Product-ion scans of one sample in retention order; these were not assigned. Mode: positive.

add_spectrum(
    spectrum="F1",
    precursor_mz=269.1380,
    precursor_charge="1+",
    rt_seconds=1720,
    mass=[54.9441,55.9460,56.9740,58.9641,71.0171,80.9471,82.1051,82.8981,85.0080,88.0340,99.0730,100.0031,103.1140,121.1461,124.0601,153.9220,158.0150,195.9551,197.0941,227.9970,234.0041,253.0230],
    ab=[3303,1447,2446,405,1903,456,418,736,1067,652,10000,5825,381,318,349,434,2086,618,379,812,318,353]
)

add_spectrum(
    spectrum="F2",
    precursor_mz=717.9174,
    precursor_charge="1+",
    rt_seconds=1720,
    mass=[183.8390,184.1700,358.7110,386.6880,400.6990,427.8690,428.8300,470.6971,471.2050,485.8670,495.7450,497.7621,498.7290,512.9130,523.7740,544.7900,565.6671,580.8331,594.0681,607.9880,661.5090,717.9260],
    ab=[871,10000,1262,1765,963,1028,2878,1597,590,897,715,618,479,2438,920,1267,643,2080,673,1685,729,2291]
)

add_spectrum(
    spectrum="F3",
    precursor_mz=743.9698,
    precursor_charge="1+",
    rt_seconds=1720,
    mass=[86.0350,184.0280,185.0410,186.0520,264.2020,300.0700,398.8960,425.9100,426.8221,452.7790,468.0491,494.7650,509.8051,536.8980,537.3021,558.6531,576.7720,618.9011,619.3871,682.1910,741.9150,742.3710],
    ab=[688,10000,679,608,777,272,238,256,238,395,297,643,1016,1365,336,666,318,854,309,228,1411,353]
)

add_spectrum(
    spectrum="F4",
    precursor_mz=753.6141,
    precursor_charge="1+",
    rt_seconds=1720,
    mass=[86.0990,184.1250,185.0271,186.0950,570.6030],
    ab=[491,10000,2871,1173,768]
)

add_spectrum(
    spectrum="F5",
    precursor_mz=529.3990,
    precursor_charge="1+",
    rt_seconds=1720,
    mass=[104.1401,184.0941,346.3610,511.4081],
    ab=[6836,10000,337,1959]
)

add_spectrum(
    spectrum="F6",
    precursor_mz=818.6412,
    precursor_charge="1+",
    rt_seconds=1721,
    mass=[184.0750,185.0081,186.0580,187.0150,635.6201,759.5580],
    ab=[10000,2688,2128,456,263,420]
)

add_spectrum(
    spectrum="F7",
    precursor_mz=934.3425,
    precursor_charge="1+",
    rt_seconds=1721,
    mass=[85.9790,104.1320,178.9160,184.1261,186.1081,306.0251,306.9730,311.1380,314.3831,314.9301,506.3960,524.1840,525.1330,630.7390,648.6100,685.5020,756.7350,796.2790,797.7670,815.7700,830.5131,874.3810],
    ab=[1077,1573,349,1589,371,6479,707,349,10000,720,526,463,696,570,471,332,378,338,457,551,743,2001]
)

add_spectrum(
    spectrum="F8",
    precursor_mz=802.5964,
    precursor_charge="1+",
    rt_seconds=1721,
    mass=[86.0900,124.9210,147.0190,184.0941,185.0681,186.0640,313.3140,495.2260,551.2571,599.4620,607.5330,621.5350,663.5450,745.5491],
    ab=[848,217,1112,10000,491,210,335,675,835,521,822,5664,347,1638]
)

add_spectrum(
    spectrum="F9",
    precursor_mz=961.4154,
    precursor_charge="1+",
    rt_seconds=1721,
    mass=[88.1220,263.0891,276.8110,314.3110,327.3620,357.8790,397.0630,409.6960,482.3840,520.1900,584.6200,585.0840,603.7310,607.4120,620.1010,670.9810,685.5980,705.1271,718.2800,748.4710,782.8530,890.7870],
    ab=[10000,767,381,2423,475,592,443,821,953,1100,465,787,820,819,498,478,768,1013,404,375,563,356]
)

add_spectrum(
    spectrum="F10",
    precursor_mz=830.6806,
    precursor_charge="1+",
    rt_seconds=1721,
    mass=[86.1101,124.8630,146.8841,184.0630,185.0280,570.5851,625.4891,647.5630,771.5010],
    ab=[1067,294,349,10000,952,309,209,2219,869]
)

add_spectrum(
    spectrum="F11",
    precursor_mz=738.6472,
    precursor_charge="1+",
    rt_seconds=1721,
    mass=[86.0721,184.0350,185.0390,186.0641,313.2940,349.2921,599.5560,681.5400],
    ab=[518,10000,2712,855,393,220,1450,437]
)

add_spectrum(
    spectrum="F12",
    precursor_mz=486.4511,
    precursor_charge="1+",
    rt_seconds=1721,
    mass=[59.9940,74.0000,102.1050,123.0781,180.8241,202.1300,225.1361,254.8180,272.1660,277.2780,336.9490,338.0911,353.7341,354.2310,374.3000,402.8011,415.4201,418.1540,420.1731,422.0081,430.2780,433.3990],
    ab=[10000,778,929,607,574,807,621,667,848,931,1179,2856,1050,663,552,540,806,681,1682,776,793,702]
)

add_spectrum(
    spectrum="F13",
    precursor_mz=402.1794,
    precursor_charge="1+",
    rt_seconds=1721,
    mass=[98.9771,100.0851,129.0021,149.0460,167.0211,168.0400,171.1470,185.0890,221.0950,222.1250,225.0390,226.1151,227.0680,227.8670,239.0511,240.0461,254.8630,295.1040,296.0991,299.0590,300.0081,314.0911],
    ab=[10000,4619,1436,2744,1750,1146,2274,2283,2842,3586,7388,8433,2346,1155,3477,5273,1797,2415,8105,1525,2859,3223]
)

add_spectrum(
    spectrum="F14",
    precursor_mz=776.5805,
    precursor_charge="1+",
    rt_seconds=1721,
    mass=[86.0341,146.9380,184.0630,185.0421,186.0580,385.3020,392.1490,571.5870,593.5861,652.6130,717.5551],
    ab=[613,826,10000,800,395,747,278,385,891,1511,807]
)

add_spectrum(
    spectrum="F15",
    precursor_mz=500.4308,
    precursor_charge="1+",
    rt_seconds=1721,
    mass=[56.0291,58.9020,74.0480,117.0911,185.1910,203.1421,303.1830,440.3101,444.2930],
    ab=[210,327,10000,351,243,1205,248,297,772]
)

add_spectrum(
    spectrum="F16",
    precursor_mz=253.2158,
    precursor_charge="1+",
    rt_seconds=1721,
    mass=[57.0231,59.0400,69.0640,81.0840,82.9490,85.0880,95.0791,97.1190,98.9600,109.0890,121.1130,123.0301,137.0980,141.1140,147.1940,150.9691,179.0970,193.1821,196.9950,225.0770,228.8290,235.1430],
    ab=[8379,1476,3669,4473,2350,2600,3396,4197,10000,4336,2158,2529,1602,5654,1575,1896,4509,1836,8242,2218,3010,1824]
)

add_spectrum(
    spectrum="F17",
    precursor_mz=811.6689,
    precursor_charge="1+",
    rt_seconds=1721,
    mass=[125.1570,184.1620,184.9770,185.9861],
    ab=[359,10000,3557,1080]
)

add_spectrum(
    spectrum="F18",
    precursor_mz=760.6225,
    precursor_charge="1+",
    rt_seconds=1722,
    mass=[183.9841,496.3500,758.6590],
    ab=[10000,216,1455]
)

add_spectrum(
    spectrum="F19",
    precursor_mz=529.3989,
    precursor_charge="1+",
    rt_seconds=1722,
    mass=[71.0771,86.0920,102.0311,103.1010,104.1411,105.1071,184.0330,185.0800,258.1511,369.2590,369.6530,451.1750,453.4741,471.2490,474.4601,480.2490,512.4360,512.8500],
    ab=[265,1926,849,576,7212,2156,10000,3511,300,682,734,224,476,1147,259,242,2629,370]
)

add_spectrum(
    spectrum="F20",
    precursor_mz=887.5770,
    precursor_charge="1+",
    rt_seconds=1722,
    mass=[86.0900,104.0660,184.0301,255.9730,258.0840,284.0201,285.1770,295.9601,341.3590,422.2701,546.2720,603.3280,605.4360,606.4911,627.5240,656.4860,658.5590,658.9861,704.5530,782.5680,841.5020,841.8350],
    ab=[1025,663,1146,227,399,620,309,245,961,673,1085,514,10000,320,796,289,1614,559,226,398,1112,575]
)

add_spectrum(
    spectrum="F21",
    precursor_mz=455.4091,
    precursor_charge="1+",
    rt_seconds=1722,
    mass=[57.0101,70.9500,72.0451,81.0530,96.0361,109.0781,111.0301,123.1080,128.9330,132.9970,135.0690,149.0910,167.1840,179.0861,213.1750,215.0960,231.0970,343.2141,355.7550,386.0410,437.3920,441.2680],
    ab=[956,1760,426,670,359,746,362,505,391,367,553,2715,1753,398,1516,466,10000,647,410,395,816,395]
)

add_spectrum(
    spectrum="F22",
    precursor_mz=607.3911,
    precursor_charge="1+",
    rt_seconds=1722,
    mass=[225.0520,238.9830,383.1250,439.3040,495.3961,548.1940,551.4070],
    ab=[338,425,493,2935,10000,258,4087]
)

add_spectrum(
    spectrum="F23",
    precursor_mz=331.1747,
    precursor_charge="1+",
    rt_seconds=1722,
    mass=[54.9590,56.9661,69.0280,71.0140,81.0551,83.0710,90.9620,92.0340,95.0400,99.0571,108.0421,108.9550,117.0090,149.0970,161.1650,174.9420,217.1441,228.9541,257.1931,271.0731,275.2310,312.9720],
    ab=[810,1700,564,786,468,815,1210,676,776,10000,977,680,598,787,509,580,501,1682,634,2091,508,547]
)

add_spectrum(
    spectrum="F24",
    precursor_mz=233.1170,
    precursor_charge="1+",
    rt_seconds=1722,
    mass=[56.9450,58.9240,68.9451,71.0200,81.0450,83.0711,93.1201,104.9860,107.0651,109.0861,120.9891,135.0621,149.1190,159.1420,163.1691,173.0710,175.1330,177.1080,187.1461,191.0681,205.0820,215.1640],
    ab=[10000,2966,1633,1209,1432,1293,2286,2154,2970,1796,2469,2891,1178,3131,1093,1970,1641,6698,1447,2341,2307,3673]
)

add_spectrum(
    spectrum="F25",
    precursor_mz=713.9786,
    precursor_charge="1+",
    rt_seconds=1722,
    mass=[355.9021,370.8021,382.7320,383.7230,384.1100,398.9040,399.9420,424.8391,425.7470,440.7780,467.7721,471.4180,509.9050,512.6260,513.6560,514.0001,541.8961,562.9850,563.8660,577.9380,590.9391,605.0280],
    ab=[2983,1324,1400,2190,3303,1725,1536,1598,6636,3479,6338,1594,10000,1301,1534,2263,1348,1306,1772,7036,2717,5278]
)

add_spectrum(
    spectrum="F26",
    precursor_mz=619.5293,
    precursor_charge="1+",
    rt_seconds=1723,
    mass=[81.1001,83.0090,97.0570,109.0810,111.0510,135.0251,149.0571,235.2051,265.0280,290.2190,338.3811,339.2731,340.3740,341.1820,342.2050,431.4160,511.4380,529.5610,546.5690,547.5170,565.4150,603.5630],
    ab=[1959,1223,1989,1384,995,1555,950,901,865,862,1948,1251,1982,1423,880,891,1942,7100,1000,5410,1165,10000]
)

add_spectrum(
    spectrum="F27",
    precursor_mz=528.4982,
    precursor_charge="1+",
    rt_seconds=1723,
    mass=[86.0580,102.0991,104.1180,184.0800,258.0800,511.3580],
    ab=[631,874,7002,10000,208,1901]
)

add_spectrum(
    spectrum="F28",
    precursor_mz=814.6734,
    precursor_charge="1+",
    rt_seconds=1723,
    mass=[183.9150,186.0120,524.4170],
    ab=[10000,550,271]
)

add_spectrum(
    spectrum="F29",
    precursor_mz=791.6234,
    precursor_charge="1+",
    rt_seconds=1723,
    mass=[86.0950,125.0800,184.1470,185.0701,186.0450,187.0700,314.3300,774.4040],
    ab=[528,212,10000,3687,2495,335,1351,360]
)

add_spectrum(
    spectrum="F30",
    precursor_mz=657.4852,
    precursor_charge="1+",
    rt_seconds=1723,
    mass=[69.0050,81.0200,97.1360,105.1171,184.1541,254.2640,266.1170,327.0791,339.1411,341.4070,363.2001,368.1420,369.8210,370.4150,372.2630,401.1810,535.9840,543.2000,586.5591,603.7330,621.5090,639.9271],
    ab=[3647,10000,2743,3111,4035,3922,2889,7531,2943,4636,3741,2753,4261,2836,2992,3981,3208,4151,4938,5628,3000,4639]
)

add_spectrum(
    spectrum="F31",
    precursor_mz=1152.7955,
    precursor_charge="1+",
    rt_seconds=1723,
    mass=[83.0311,264.3300,265.1601,282.2100,300.1650,349.3300,438.3920,523.6241,534.0520,624.4080,630.5900,647.4250,648.3870,648.6931,649.2640,666.5850,666.9490,667.2740],
    ab=[216,792,1104,1091,2296,364,226,487,484,331,1736,368,291,10000,444,3237,234,215]
)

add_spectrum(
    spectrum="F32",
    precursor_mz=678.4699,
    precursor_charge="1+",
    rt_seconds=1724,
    mass=[71.0260,81.0070,89.1181,123.0651,184.0520,184.8801,243.2430,265.3140,283.1820,295.3270,328.8870,334.1511,337.3080,339.3460,339.8700,401.1671,412.1601,488.0881,566.3890,617.4860,622.3880,660.7330],
    ab=[374,312,1013,951,10000,435,267,288,861,275,321,285,696,424,339,374,285,295,338,338,616,304]
)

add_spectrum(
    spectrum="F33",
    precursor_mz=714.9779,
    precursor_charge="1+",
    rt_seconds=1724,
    mass=[384.7590,385.7340,399.3780,400.7141,401.7730,426.8550,427.8010,441.7840,442.7360,443.1170,468.8560,469.9781,484.8910,511.9601,515.7760,523.0181,543.9600,564.7971,565.7491,579.9650,592.8970,607.0311],
    ab=[3264,4341,1332,1937,1877,1863,4722,1410,1547,1840,3352,6709,3245,10000,3533,1354,3193,1405,1630,7397,1779,5679]
)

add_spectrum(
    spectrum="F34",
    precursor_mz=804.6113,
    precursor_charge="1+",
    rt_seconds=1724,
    mass=[86.0760,95.0601,141.9101,146.9080,184.0260,184.9901,495.2950,496.3390,551.4130,552.0181,552.3190,552.6890,600.5701,607.3610,608.3910,621.4620,621.8090,622.5190,623.0440,664.5200,745.7980,746.4631],
    ab=[1735,271,638,2031,6782,880,1527,2025,1332,362,1345,1245,1315,997,2747,688,293,10000,566,2166,284,3604]
)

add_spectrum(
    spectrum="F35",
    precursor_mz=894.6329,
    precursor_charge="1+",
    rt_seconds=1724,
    mass=[81.0840,104.0670,109.0831,147.0050,184.0110,264.2480,280.9180,284.0500,314.2120,315.2400,316.2050,317.3280,389.9490,611.3500,616.6130,617.0020,618.5520,711.6970,796.8360,809.5320,817.5270,835.6860],
    ab=[1680,1620,1202,4189,4646,5464,829,927,943,1573,2383,1095,972,811,4209,1058,1808,8643,1598,1306,852,10000]
)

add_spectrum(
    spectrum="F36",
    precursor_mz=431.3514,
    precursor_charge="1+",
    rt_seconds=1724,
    mass=[57.0440,73.0020,91.0360,95.0451,97.1180,123.0860,149.0801,150.9641,165.0310,166.0430,167.0620,168.0041,179.1230,192.9010,202.9591,207.0431,217.1650,221.2080,235.1110,361.0360,403.6511,413.4871],
    ab=[1110,1869,891,1698,911,1132,2302,2510,4668,1696,10000,734,1213,1240,768,2072,815,1003,1222,7700,803,1055]
)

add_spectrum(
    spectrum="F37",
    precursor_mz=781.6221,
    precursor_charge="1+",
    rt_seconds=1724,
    mass=[86.0950,146.8990,184.0851,185.0700,337.2740,576.5760,597.5120,598.6020,640.6690,722.5610,781.6331],
    ab=[1670,2053,9824,1322,264,1199,273,10000,238,6045,2029]
)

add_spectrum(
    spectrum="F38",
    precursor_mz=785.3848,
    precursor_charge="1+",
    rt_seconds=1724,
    mass=[86.8660,183.8810,262.2810,584.6510,767.7271],
    ab=[1917,10000,539,379,488]
)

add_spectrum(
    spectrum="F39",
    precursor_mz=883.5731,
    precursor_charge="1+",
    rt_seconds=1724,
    mass=[86.0701,104.1060,184.0850,185.0760,251.0191,271.1811,275.1250,281.9281,284.0140,305.8920,313.2131,322.2061,331.9711,394.8060,458.2300,601.2761,603.2570,618.7300,642.3701,724.2560,792.3750,865.5510],
    ab=[2268,3125,10000,696,591,547,604,1300,5322,1074,600,425,438,418,442,552,417,1814,1287,398,403,1241]
)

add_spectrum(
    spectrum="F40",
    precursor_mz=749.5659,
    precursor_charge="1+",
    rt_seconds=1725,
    mass=[146.9431,184.0650,185.1210,585.6800,603.5580,624.6240,625.6400],
    ab=[928,2053,408,283,348,614,10000]
)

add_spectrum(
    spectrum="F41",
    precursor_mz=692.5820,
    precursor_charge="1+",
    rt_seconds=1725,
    mass=[74.0451,86.1181,184.0060,185.0491,285.2171,353.1210,424.7100,509.0830,510.0291,523.8720,551.0400,633.1370],
    ab=[10000,247,4641,371,258,207,338,360,253,216,350,227]
)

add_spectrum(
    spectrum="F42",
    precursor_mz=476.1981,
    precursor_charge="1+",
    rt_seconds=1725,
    mass=[121.1561,142.0790,149.0270,202.1800,221.1650,222.1120,224.2041,225.0020,225.9760,227.1111,228.1120,240.1660,241.1480,284.7630,297.1201,297.9781,300.1801,301.0600,372.1440,387.3221,423.3641,461.2860],
    ab=[2551,10000,3650,2688,2238,2396,2634,2637,3318,3167,3059,4111,6006,3296,2388,2849,2196,3308,7378,3113,2512,4036]
)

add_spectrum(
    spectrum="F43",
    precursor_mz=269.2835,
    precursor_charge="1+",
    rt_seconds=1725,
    mass=[54.9121,56.9590,69.0250,71.0411,81.0510,84.9900,95.0741,96.9870,99.0441,107.0810,121.1170,125.0151,194.9820],
    ab=[3030,673,455,325,561,228,352,320,10000,228,241,402,256]
)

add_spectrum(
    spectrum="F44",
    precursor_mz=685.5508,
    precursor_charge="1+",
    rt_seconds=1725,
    mass=[66.9320,73.0090,83.1170,94.9730,166.9330,184.0700,223.1450,224.9180,355.0530,356.1500,358.9951,359.8860,398.1540,411.4670,412.3230,425.2220,426.3160,429.1190,429.9481,538.4891,538.9930,570.6520],
    ab=[760,659,564,816,575,1770,988,946,934,690,1926,1574,884,587,1123,894,2039,902,919,3726,573,10000]
)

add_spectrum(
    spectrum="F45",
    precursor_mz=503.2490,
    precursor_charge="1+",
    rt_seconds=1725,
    mass=[86.0541,88.0750,90.9680,121.0331,149.0520,167.0000,254.9901,268.9471,279.0960,281.0490,298.9810,337.0040,339.1670,344.9670,358.6600,359.1171,415.0210,419.2690,421.0891,429.3190,444.1281,485.5790],
    ab=[1700,1878,1334,1434,4307,2771,1857,1345,2173,2082,10000,4964,1442,2617,1272,1097,2327,6294,3841,1947,1677,1336]
)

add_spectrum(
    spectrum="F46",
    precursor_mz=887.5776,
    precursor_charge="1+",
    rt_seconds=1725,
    mass=[104.0950,184.0570,258.0641,258.9140,268.1090,284.0560,341.2680,423.2780,502.3730,545.2640,546.1820,546.6360,547.2590,603.4010,604.3500,605.3340,605.8140,606.4600,628.5320,659.6201,783.5140,842.5840],
    ab=[1257,3069,355,465,436,1055,552,301,542,625,287,290,1965,329,457,2202,479,10000,570,1213,842,1323]
)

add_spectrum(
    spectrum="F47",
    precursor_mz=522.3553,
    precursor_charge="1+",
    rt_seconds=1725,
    mass=[59.9971,86.1151,104.1151,124.9160,184.0381,184.9700,186.0891,258.0220,504.3720,522.3580],
    ab=[243,495,7134,293,10000,255,228,297,1692,5864]
)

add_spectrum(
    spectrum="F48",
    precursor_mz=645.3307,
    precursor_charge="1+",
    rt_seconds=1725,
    mass=[72.9481,75.0220,76.9461,80.9861,91.0520,93.0941,159.0701,184.0190,254.9030,322.9890,324.8550,325.1960,336.9910,339.0121,405.1760,407.1430,463.1480,465.1280,466.9700,489.1790,545.2440,627.3331],
    ab=[1179,775,651,1252,1046,760,5083,890,396,1187,949,649,1086,1298,756,3142,2104,626,501,1017,10000,9888]
)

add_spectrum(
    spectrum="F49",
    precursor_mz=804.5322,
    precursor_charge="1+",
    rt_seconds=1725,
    mass=[86.0630,146.9081,184.0600,184.9930,313.2860,413.2921,489.3580,495.2661,551.3870,599.6071,607.4580,621.5760,663.4670,745.5521],
    ab=[1388,1775,5376,493,536,274,324,1120,1379,1019,1093,10000,435,3257]
)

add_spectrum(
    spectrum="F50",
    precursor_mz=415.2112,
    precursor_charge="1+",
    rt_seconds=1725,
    mass=[70.9631,72.9430,91.0210,111.0230,119.0070,120.0061,129.1110,135.1081,146.9691,150.9380,177.9671,345.6850,346.0860,398.3180],
    ab=[403,528,432,371,10000,5532,482,233,258,423,256,317,325,228]
)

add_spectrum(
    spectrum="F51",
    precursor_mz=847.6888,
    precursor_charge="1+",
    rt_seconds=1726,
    mass=[125.0430,146.9430,184.1001,185.0240,570.4780,642.5460,664.6160,788.6950,847.6840],
    ab=[244,221,10000,550,327,334,1219,1008,805]
)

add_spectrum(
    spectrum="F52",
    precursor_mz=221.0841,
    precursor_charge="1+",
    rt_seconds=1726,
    mass=[55.0550,57.0020,69.0950,73.0201,74.9901,91.0281,93.0340,95.0250,105.0170,107.0741,109.1230,111.0440,121.0210,123.0041,139.0451,148.9541,163.0590,165.0630,177.1430,181.0521,205.0710,209.0210],
    ab=[213,347,436,1614,581,1786,1020,361,225,213,520,233,475,242,232,10000,226,218,735,213,433,854]
)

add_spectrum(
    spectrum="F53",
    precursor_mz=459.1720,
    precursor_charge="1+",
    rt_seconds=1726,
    mass=[72.9680,91.0620,119.0860,149.0130,149.9590,158.9830,166.9590,167.8720,221.0651,222.2000,225.0160,226.0231,227.0330,239.0380,240.1250,246.1740,295.9571,298.9601,300.0180,313.8811,383.2130,404.3310],
    ab=[872,928,1487,2661,1445,10000,2236,1293,2551,2161,5356,2734,673,2751,1799,674,1338,2717,3367,743,4636,757]
)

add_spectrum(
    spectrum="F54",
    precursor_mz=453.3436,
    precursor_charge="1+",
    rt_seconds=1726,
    mass=[57.0100,68.9211,71.0180,81.0170,83.0470,85.0110,95.0830,97.1340,100.0971,113.0400,121.1101,209.1400,210.1790,226.1811,285.2000,326.1561,335.8790,336.2640,343.1611,378.8640,411.2700,435.3181],
    ab=[1052,893,852,838,1105,1244,4286,869,1069,782,896,2261,1727,2346,938,890,872,984,826,1069,1333,10000]
)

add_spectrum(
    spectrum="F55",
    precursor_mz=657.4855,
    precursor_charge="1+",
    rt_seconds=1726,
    mass=[89.0460,131.0610,133.0660,147.0040,149.0620,183.9170,186.0030,204.0591,253.9160,268.0141,309.2020,310.3680,313.3620,346.2831,467.7550,477.9830,483.2400,526.1750,560.5390,585.7820,623.6320,641.2660],
    ab=[8936,5303,9556,3372,2698,4268,4368,10000,3977,4612,6787,3242,5098,3081,3845,3315,4956,4348,3384,3752,2859,3577]
)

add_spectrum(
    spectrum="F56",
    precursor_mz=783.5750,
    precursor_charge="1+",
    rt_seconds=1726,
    mass=[87.0570,104.9730,183.2000,183.9290,262.2570,584.6090,767.6920],
    ab=[2517,633,634,10000,386,345,369]
)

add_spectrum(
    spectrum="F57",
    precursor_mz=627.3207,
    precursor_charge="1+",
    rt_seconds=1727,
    mass=[71.1030,72.9430,81.0201,91.0870,93.1070,95.1100,159.0831,203.1800,221.0970,222.1071,225.0610,239.0230,240.1800,240.9750,323.0580,339.0830,341.3221,407.2960,463.1451,515.3720,545.2560,571.4730],
    ab=[1603,2278,3566,2892,1612,2478,6298,1977,1855,1641,1618,3404,1774,1875,2215,2381,10000,1976,2145,4125,8813,3317]
)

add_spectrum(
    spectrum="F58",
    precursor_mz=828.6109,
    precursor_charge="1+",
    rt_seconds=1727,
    mass=[146.9700,183.7771,184.0800,185.0500,624.5210,645.5991,646.5391,770.4480],
    ab=[422,514,10000,855,224,588,2830,1152]
)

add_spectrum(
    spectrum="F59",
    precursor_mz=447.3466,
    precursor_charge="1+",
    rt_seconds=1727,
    mass=[56.9720,71.0080,72.9660,84.9420,91.0000,99.1330,133.0701,142.0431,148.9281,150.0111,151.1201,167.0210,167.9981,171.2000,198.8300,199.2071,242.0131,280.0291,359.8411,360.9580,361.6671,362.0250],
    ab=[972,1926,1599,2649,1426,745,847,999,10000,4705,858,726,1044,1735,751,656,648,657,1231,1755,856,2412]
)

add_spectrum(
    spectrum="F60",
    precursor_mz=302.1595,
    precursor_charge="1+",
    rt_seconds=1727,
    mass=[54.9001,56.9991,69.0451,80.9960,85.0330,93.0620,97.0950,99.0260,102.0400,106.9811,123.1470,140.9751,163.1220,202.1360,213.1400],
    ab=[511,437,203,536,299,237,234,10000,1281,242,525,511,249,314,1847]
)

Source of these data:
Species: Homo sapiens
MS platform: Orbitrap Eclipse
Preparation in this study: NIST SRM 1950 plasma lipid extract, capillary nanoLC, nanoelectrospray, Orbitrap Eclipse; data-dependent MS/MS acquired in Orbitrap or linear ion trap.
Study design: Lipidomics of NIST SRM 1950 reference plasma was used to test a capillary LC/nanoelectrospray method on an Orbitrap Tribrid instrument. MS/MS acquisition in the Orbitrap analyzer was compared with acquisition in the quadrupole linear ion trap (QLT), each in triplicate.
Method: MS/MS in quadrupole linear ion trap
Material: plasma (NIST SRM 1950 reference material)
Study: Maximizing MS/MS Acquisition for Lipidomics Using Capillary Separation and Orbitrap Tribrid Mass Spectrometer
